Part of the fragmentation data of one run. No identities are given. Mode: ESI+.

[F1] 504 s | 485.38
203.04:76 278.92:91 346.88:65 350.31:78 350.90:100 387.21:68 414.62:100 418.88:68 419.17:67 424.19:80 430.90:96 447.86:65 462.26:85 476.70:87 482.35:52 483.36:174 485.20:68 485.28:74 485.38:999

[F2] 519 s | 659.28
113.10:86 135.00:82 140.30:84 226.95:160 235.13:94 276.94:92 288.92:103 355.28:94 361.16:86 393.02:90 415.14:94 524.83:86 535.76:82 540.97:92 560.72:84 570.06:115 592.81:120 595.75:86 598.32:86 657.40:191 659.28:999 659.43:84

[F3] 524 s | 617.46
110.19:75 226.95:80 241.11:94 286.21:87 292.16:78 332.89:75 424.91:77 443.77:75 452.78:77 486.30:78 545.67:78 546.84:75 548.52:78 548.84:87 553.87:141 579.81:94 584.89:94 594.31:80 600.72:78 608.89:80 614.37:97 617.46:999

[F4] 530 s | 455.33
50.05:85 252.43:79 288.42:95 290.16:97 321.24:75 331.08:77 339.16:100 387.10:95 388.86:83 392.15:87 413.25:191 422.25:93 452.29:89 452.38:91 452.48:81 453.22:77 453.31:112 453.33:133 453.53:99 455.12:81 455.27:118 455.33:999

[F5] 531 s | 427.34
114.37:22 223.08:24 226.95:146 227.07:23 240.10:24 261.88:25 288.92:57 289.93:41 290.17:24 316.86:21 331.08:23 347.21:29 350.26:25 360.33:28 373.79:22 382.34:22 385.01:22 424.26:22 425.32:61 426.95:24 427.26:51 427.34:999

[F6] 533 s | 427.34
47.59:29 48.96:30 220.93:61 226.95:165 227.06:31 288.92:51 295.19:28 313.21:26 314.86:29 323.85:31 339.87:29 353.32:25 362.87:35 362.95:32 374.29:28 385.17:25 397.07:25 425.29:35 425.32:61 425.55:26 427.34:999 427.49:26

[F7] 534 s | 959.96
155.06:85 158.96:112 226.96:135 241.11:79 312.06:81 364.32:95 397.05:91 512.94:81 570.24:91 824.48:95 829.42:81 857.05:95 861.90:91 863.52:104 888.91:87 891.89:79 906.67:104 913.02:81 917.25:81 923.31:83 959.59:104 959.97:999

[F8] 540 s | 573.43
171.08:83 218.47:80 226.94:63 234.90:68 263.12:68 277.13:66 288.94:81 313.27:80 388.85:58 393.87:63 413.94:58 437.18:53 438.16:60 468.57:58 491.14:68 520.71:60 529.78:58 552.24:60 570.34:66 570.39:111 573.43:999 573.61:60

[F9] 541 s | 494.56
125.06:58 144.07:74 149.14:95 224.91:77 226.95:117 235.14:60 262.91:66 265.14:57 282.39:66 288.92:77 288.97:71 289.92:62 290.92:57 381.29:115 405.31:62 424.25:57 424.92:65 441.29:58 476.49:60 490.46:58 494.35:76 494.56:999

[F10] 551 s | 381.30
109.10:33 118.97:39 133.07:33 190.55:38 192.14:28 196.07:31 243.08:32 254.16:29 254.98:29 266.45:33 286.25:28 286.32:35 331.21:30 345.82:31 364.28:31 372.42:28 373.29:37 378.41:33 379.27:33 379.40:31 381.24:33 381.30:999

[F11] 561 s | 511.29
115.11:116 140.17:116 158.96:143 217.96:100 226.95:104 227.02:116 229.15:102 242.14:107 332.92:107 336.13:104 377.93:127 382.90:107 399.24:123 430.76:100 444.88:102 471.81:114 480.29:132 508.58:613 509.32:141 509.59:329 509.66:111 511.29:999

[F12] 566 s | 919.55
159.12:178 453.94:181 477.26:161 515.24:232 519.39:161 531.24:166 560.23:202 565.98:190 581.26:172 591.26:773 592.27:467 593.27:220 659.29:285 677.30:419 677.97:164 678.08:170 678.29:190 697.35:184 789.99:306 790.99:229 875.57:170 919.55:999

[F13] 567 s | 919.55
209.06:128 393.30:132 450.26:119 476.26:114 504.24:154 536.83:117 559.23:136 575.28:121 584.78:117 591.26:517 592.26:297 607.26:121 660.27:156 661.28:125 677.30:392 677.98:167 693.30:117 722.90:119 789.98:207 790.06:119 832.54:121 919.55:999

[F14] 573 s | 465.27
215.91:32 226.95:47 240.91:31 244.97:33 266.78:41 304.53:38 353.15:57 365.34:30 372.17:30 387.25:43 408.20:90 408.28:34 409.21:160 410.21:51 418.23:36 447.84:32 449.41:30 463.24:33 463.31:53 463.37:50 465.20:59 465.28:999

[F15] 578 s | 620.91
158.96:237 196.17:306 263.12:294 288.08:225 309.33:237 311.26:277 333.15:214 414.88:266 420.87:266 532.80:289 576.37:260 584.38:277 599.95:266 607.94:237 609.42:277 615.08:243 617.39:208 617.43:208 617.90:283 618.23:271 618.42:329 620.91:999

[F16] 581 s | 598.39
69.32:33 226.99:34 294.95:32 330.13:32 362.92:69 430.91:61 461.26:52 486.96:39 556.49:33 562.35:33 563.35:42 563.85:37 595.86:32 595.92:39 596.37:36 596.42:55 596.60:34 596.74:41 598.22:32 598.30:42 598.40:999 598.73:47

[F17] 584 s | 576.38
82.27:45 222.12:44 226.95:112 277.10:43 306.89:96 308.89:44 362.91:43 410.92:42 439.26:59 441.29:49 442.86:96 506.76:46 542.80:45 565.90:76 572.97:42 573.41:61 573.91:110 574.41:105 574.64:46 576.04:60 576.38:999 576.48:66

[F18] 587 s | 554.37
216.93:77 288.93:62 319.22:54 380.28:56 409.22:57 512.86:66 513.31:60 536.99:75 537.48:62 538.50:68 538.53:75 540.51:56 540.88:75 543.38:59 544.38:68 550.47:60 550.72:77 550.96:57 551.42:60 552.43:57 552.54:62 554.37:999

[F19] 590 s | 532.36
144.08:57 158.96:40 166.09:47 177.11:40 195.22:46 226.95:57 232.13:39 343.20:39 374.22:41 461.80:41 462.80:55 484.83:42 496.30:39 497.29:40 506.89:46 518.49:82 521.38:48 521.85:52 530.38:114 532.36:999 532.45:52 532.49:45

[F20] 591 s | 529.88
158.97:223 226.95:737 269.06:173 284.29:262 362.93:188 389.26:183 391.88:193 394.89:188 411.32:213 420.86:178 460.11:247 487.03:193 496.87:203 500.82:257 522.07:208 522.36:208 526.52:277 526.86:203 527.40:999 527.52:193 527.85:193 529.54:193

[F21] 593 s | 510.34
188.10:48 199.26:44 214.92:38 226.95:119 242.93:39 308.88:36 318.80:43 326.91:44 364.98:41 382.30:42 435.01:49 442.86:44 453.78:41 463.80:36 465.33:52 473.10:39 507.37:59 508.58:313 510.03:39 510.34:999 510.57:43 510.71:37

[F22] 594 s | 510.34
226.95:77 227.96:37 247.19:38 306.89:72 358.78:68 371.16:33 392.74:42 433.81:33 439.34:33 441.31:61 499.36:60 504.70:38 506.79:35 507.40:61 508.35:52 508.46:33 508.58:203 510.20:40 510.34:999 510.50:37 510.55:81 510.59:46

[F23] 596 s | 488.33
155.09:57 158.96:49 204.48:46 210.63:69 216.93:51 219.14:47 226.95:44 286.83:43 288.92:80 375.23:45 379.84:47 415.41:45 418.88:47 437.23:61 446.06:47 469.41:44 485.36:79 486.33:46 486.50:46 488.26:69 488.33:999 488.48:57

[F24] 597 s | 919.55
226.95:117 391.75:38 442.30:36 465.23:47 476.26:51 503.24:67 504.26:42 531.24:90 559.24:80 560.25:49 563.26:40 591.26:386 592.26:176 609.27:39 646.84:48 659.29:140 660.29:37 677.29:113 677.97:46 833.55:42 919.56:999 919.76:43

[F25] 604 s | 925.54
87.56:46 137.20:39 216.20:37 226.95:38 271.08:42 487.22:55 499.19:48 589.22:41 592.25:107 594.30:42 620.42:38 677.97:56 679.31:51 789.99:75 792.14:42 921.56:56 922.01:999 922.56:40 923.01:365 923.10:41 924.01:47 925.53:47

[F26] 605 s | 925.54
158.96:45 226.95:133 242.93:46 243.95:40 329.10:43 362.92:75 451.88:44 508.58:41 532.26:47 680.00:40 680.47:46 848.40:43 921.54:94 921.58:62 922.01:999 922.56:66 922.66:41 923.02:259 923.56:50 924.02:59 925.54:84 925.61:49

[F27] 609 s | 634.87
96.91:95 135.05:136 135.84:118 158.97:225 218.92:120 226.95:999 228.96:111 259.39:115 277.18:92 294.94:136 346.17:92 362.92:495 392.32:94 430.68:92 430.91:580 498.89:118 566.89:141 569.40:92 572.86:99 631.43:178 633.16:180 635.16:193

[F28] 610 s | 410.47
206.36:593 214.26:624 226.94:999 301.14:578 371.16:656 408.05:640 410.47:671

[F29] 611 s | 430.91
130.95:116 158.96:179 160.97:83 184.89:87 226.95:999 227.96:87 239.19:92 242.07:101 243.09:81 314.81:85 320.87:166 362.92:55 363.94:103 428.33:109 429.33:101 431.27:92 431.29:90

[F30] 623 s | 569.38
90.98:55 100.77:62 158.96:163 226.95:349 264.35:59 294.94:142 320.87:59 323.67:61 362.93:464 363.93:140 430.91:447 432.92:85 502.36:62 522.56:56 528.50:70 548.02:76 552.52:59 567.42:64 567.57:77 567.60:77 569.32:66 569.38:999

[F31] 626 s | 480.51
102.07:94 106.17:79 150.13:94 154.07:112 211.12:105 218.83:75 226.96:84 228.23:150 228.28:105 245.95:71 256.26:73 276.84:94 276.93:80 310.37:92 341.36:69 375.21:88 413.27:82 415.27:80 441.30:69 443.33:80 478.78:92 480.51:999

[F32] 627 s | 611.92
156.09:70 160.08:63 226.95:133 246.18:69 282.32:66 288.83:75 295.95:64 311.92:63 336.96:67 390.97:64 398.73:70 434.89:67 451.49:64 510.86:78 540.82:73 561.50:72 569.38:999 570.39:298 571.38:179 578.90:67 610.07:79 611.92:374

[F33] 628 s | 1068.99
158.96:83 226.95:139 253.07:89 256.96:70 342.42:76 362.93:129 430.91:97 451.14:61 509.55:87 522.60:999 522.74:73 523.60:425 523.68:78 523.77:94 524.59:95 524.83:118 525.64:65 570.38:75 646.54:78 709.73:69 865.78:65 995.71:69

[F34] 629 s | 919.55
158.96:144 226.95:307 303.07:80 306.89:91 420.85:99 441.30:127 442.31:98 476.25:82 477.27:106 503.24:119 531.24:215 537.24:76 591.26:511 592.26:184 647.82:85 659.28:125 677.30:200 677.97:104 678.29:84 679.31:86 790.00:110 919.56:999

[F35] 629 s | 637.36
84.47:80 87.43:78 158.97:218 226.95:268 301.19:93 362.92:400 363.86:82 392.32:87 430.91:184 431.91:140 442.87:89 457.25:80 522.25:80 568.30:82 569.38:999 570.38:541 574.40:82 592.81:91 598.89:82 634.48:106 635.46:112 637.55:104

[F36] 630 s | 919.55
158.96:185 226.95:268 242.93:145 474.71:111 514.24:121 520.33:111 531.24:368 555.23:106 559.24:128 565.96:159 570.39:219 591.26:999 592.28:280 593.26:232 659.28:319 660.28:125 677.30:370 678.30:251 782.83:113 788.86:102 789.99:170 919.55:363

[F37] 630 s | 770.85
81.66:68 158.96:225 209.92:74 226.95:999 228.95:76 336.93:60 362.93:112 363.93:69 399.31:60 404.91:61 427.31:68 430.91:314 432.92:61 465.23:79 498.90:235 566.89:147 569.41:63 603.78:69 634.88:210 635.90:101 686.22:63 702.86:232

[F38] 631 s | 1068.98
158.96:66 164.11:66 226.95:105 288.92:64 374.91:67 451.24:66 456.50:72 522.60:999 523.60:476 524.60:188 524.83:121 525.02:64 570.36:64 593.57:67 620.74:66 660.90:72 834.42:69 839.66:63 974.07:69 1004.40:75 1016.89:64 1059.79:63

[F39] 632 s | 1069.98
97.18:41 205.78:57 226.95:96 257.12:47 273.15:45 277.19:53 295.95:51 465.44:63 466.21:42 491.48:46 521.57:59 522.24:57 522.59:999 522.80:42 523.60:440 524.60:122 524.84:70 547.40:59 597.79:42 690.65:45 1001.73:44 1001.82:47

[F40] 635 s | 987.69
226.95:208 294.94:94 345.14:96 356.29:104 375.26:104 426.91:112 430.91:94 440.30:96 441.30:999 442.30:224 518.11:94 569.38:328 570.38:172 708.25:90 747.20:94 776.16:126 843.57:102 911.69:94 983.71:128 984.74:94 985.67:118 987.73:116

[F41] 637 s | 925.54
158.96:69 226.95:222 378.89:62 380.93:64 448.88:57 484.23:56 557.81:60 569.38:78 654.12:57 677.98:83 776.80:59 783.75:74 800.56:121 908.53:57 918.82:62 922.01:999 922.49:57 923.01:309 924.02:71 925.36:62 925.53:128 925.73:59

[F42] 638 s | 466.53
106.09:72 158.96:68 159.97:56 172.11:56 226.95:108 243.29:63 270.24:86 270.31:60 312.11:74 317.20:56 332.81:69 338.20:59 362.92:83 463.29:68 466.53:999

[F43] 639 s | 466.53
59.26:79 71.14:73 142.61:87 183.10:68 196.08:73 203.04:70 226.95:149 229.04:73 239.15:81 242.28:102 250.88:97 270.25:143 270.31:87 288.26:104 329.23:95 344.67:70 375.72:79 463.27:83 466.26:104 466.31:100 466.53:999 466.82:85

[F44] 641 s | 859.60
226.96:134 227.95:107 234.56:101 269.14:90 270.89:86 294.94:75 312.92:86 315.15:264 362.92:96 440.70:73 441.30:999 442.30:283 449.75:73 454.41:103 498.90:80 556.80:75 569.40:73 583.86:73 625.58:78 660.80:90 771.79:78 789.34:73

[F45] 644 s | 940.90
152.91:58 158.96:62 226.95:403 275.20:71 364.93:62 394.32:67 399.25:69 430.91:79 472.92:68 498.90:90 500.92:61 503.10:67 521.58:90 522.60:999 523.60:492 537.24:65 566.89:58 609.22:67 699.28:79 780.84:60 834.46:89 878.25:74

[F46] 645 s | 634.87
90.97:69 158.96:365 159.97:72 226.95:952 294.94:79 345.13:69 361.72:73 362.93:999 363.93:109 430.91:832 430.99:71 431.92:76 498.90:136 499.91:76 538.32:79 566.88:120 569.38:863 570.38:475 571.38:91 589.31:71 598.89:83 634.48:189

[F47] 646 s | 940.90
124.12:43 158.96:85 220.93:43 226.95:133 254.95:45 378.89:43 398.29:45 430.92:53 441.30:46 464.91:50 520.60:48 522.59:999 523.60:415 524.61:104 634.79:43 634.88:105 635.86:46 699.28:67 700.28:59 770.84:59 853.32:47 899.71:57

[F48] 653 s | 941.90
185.89:42 226.95:161 362.93:43 416.12:39 426.40:67 441.30:43 473.83:41 494.56:39 522.60:999 523.60:679 524.61:57 525.61:74 526.07:53 527.17:39 529.49:40 566.89:69 634.87:47 803.76:39 878.88:41 906.18:48 939.62:44 941.53:48

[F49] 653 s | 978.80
135.48:69 158.97:97 225.04:75 226.95:430 257.58:69 304.97:84 362.92:195 430.92:225 441.29:602 442.30:250 491.11:75 494.55:75 498.91:81 503.08:82 560.50:999 561.50:422 562.51:87 702.85:108 770.84:84 838.84:91 879.79:73 906.82:78

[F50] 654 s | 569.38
49.13:31 88.56:33 127.79:30 143.15:32 158.96:54 226.95:426 294.94:197 295.94:35 362.92:657 363.93:55 369.25:31 430.91:239 431.92:59 441.28:45 442.30:37 457.26:38 488.46:31 498.89:66 548.33:32 569.38:999 569.47:39 569.60:31

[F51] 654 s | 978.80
169.20:68 226.95:169 349.19:71 362.93:130 370.91:62 404.90:63 430.92:58 441.30:328 442.30:124 498.90:57 535.55:68 560.50:999 560.61:67 561.50:431 562.51:58 570.39:61 704.88:61 770.84:87 838.84:68 868.72:55 933.74:67 978.80:68

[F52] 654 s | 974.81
63.58:102 93.37:98 120.99:104 158.96:104 226.95:999 227.10:98 231.23:117 294.94:131 362.93:340 388.85:111 430.92:411 441.29:409 442.30:146 560.50:991 561.51:392 562.50:121 634.87:136 645.28:108 702.87:317 770.87:179 838.84:246 906.81:117

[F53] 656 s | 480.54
109.10:36 138.65:35 162.94:33 219.24:32 243.95:31 342.32:35 351.18:30 413.26:40 413.61:36 441.16:35 441.30:999 442.30:317 448.34:30 460.41:38 478.25:41 480.55:402

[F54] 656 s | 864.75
158.96:197 215.22:103 226.95:328 262.90:87 283.25:96 320.86:176 325.27:94 388.84:89 441.30:999 442.30:706 442.36:85 442.97:83 443.31:369 444.35:90 488.74:78 508.58:105 548.29:83 560.26:89 593.29:94 714.81:87 733.05:85 840.74:85

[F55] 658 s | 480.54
84.49:44 185.14:47 218.78:48 226.95:44 230.09:38 258.28:38 265.97:38 278.49:66 280.89:39 386.76:39 390.63:44 433.93:46 439.26:39 441.30:999 442.30:294 442.70:41 443.30:97 444.31:43 477.30:45 478.49:39 480.51:96 480.55:363

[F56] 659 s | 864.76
191.18:94 226.95:124 277.12:71 336.92:69 348.06:69 350.42:74 388.85:110 397.25:74 441.30:727 442.30:999 443.31:233 444.30:86 465.21:78 592.26:95 629.55:71 702.85:80 730.79:80 794.22:71 814.78:69 817.80:69 860.62:110 862.62:109

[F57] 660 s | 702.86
97.47:94 158.96:243 190.70:87 225.52:94 226.95:999 228.95:80 262.18:261 286.31:86 362.93:336 363.24:84 421.64:87 430.91:623 431.92:91 432.92:126 451.91:89 498.89:147 499.90:82 566.89:276 569.39:117 570.38:161 601.50:98 636.41:108

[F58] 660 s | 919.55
158.97:217 183.76:190 226.95:257 282.14:341 441.29:518 503.25:224 504.25:271 505.25:194 531.24:354 535.24:210 559.22:190 563.26:204 591.26:999 593.28:281 660.28:237 677.29:227 678.01:210 678.29:241 790.00:338 790.99:250 901.55:244 919.56:922

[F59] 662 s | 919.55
226.95:411 241.10:164 341.95:154 362.92:196 398.90:164 441.29:280 447.91:167 492.26:161 498.90:250 503.25:235 504.23:225 505.75:161 531.24:389 583.91:177 591.26:999 592.27:247 609.29:170 660.29:193 677.29:247 907.54:164 916.71:180 919.55:771

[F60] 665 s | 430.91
97.44:45 147.12:70 158.96:241 159.25:49 169.94:54 199.52:59 226.95:999 226.99:55 227.95:104 228.96:51 252.88:68 294.93:68 301.18:51 320.87:44 322.14:56 392.97:61 428.74:61 430.79:51

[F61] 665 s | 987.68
158.96:78 226.96:175 301.21:70 315.15:73 317.92:81 343.34:81 362.92:73 394.02:71 430.92:194 441.30:999 442.30:758 443.31:136 530.84:74 567.74:74 569.38:490 570.38:239 571.39:74 623.75:79 743.26:89 827.27:74 953.84:95 987.77:129

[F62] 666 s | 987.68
150.86:101 226.95:189 310.90:97 315.16:116 430.92:88 438.50:120 441.30:999 442.30:515 569.38:604 570.38:437 571.39:116 851.89:90 855.81:92 874.26:114 923.82:114 983.73:93 984.60:145 984.71:217 985.64:116 985.75:143 987.73:93 987.81:151

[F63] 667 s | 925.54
158.96:221 174.94:115 209.16:120 226.95:450 273.68:109 360.94:106 362.93:104 439.33:106 473.83:104 498.20:109 505.24:106 508.58:297 571.24:148 587.23:129 706.80:111 749.98:106 790.98:144 799.54:164 922.01:999 923.01:286 924.01:111 925.54:414

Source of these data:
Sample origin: Cyanobacteria
MS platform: maXis
Preparation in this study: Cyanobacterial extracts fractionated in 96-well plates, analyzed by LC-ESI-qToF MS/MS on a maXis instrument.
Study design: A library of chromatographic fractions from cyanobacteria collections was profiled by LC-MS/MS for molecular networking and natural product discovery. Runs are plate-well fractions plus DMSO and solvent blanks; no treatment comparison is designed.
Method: LC-ESI-qToF MS/MS, maXis
Data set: Cyanobacteria
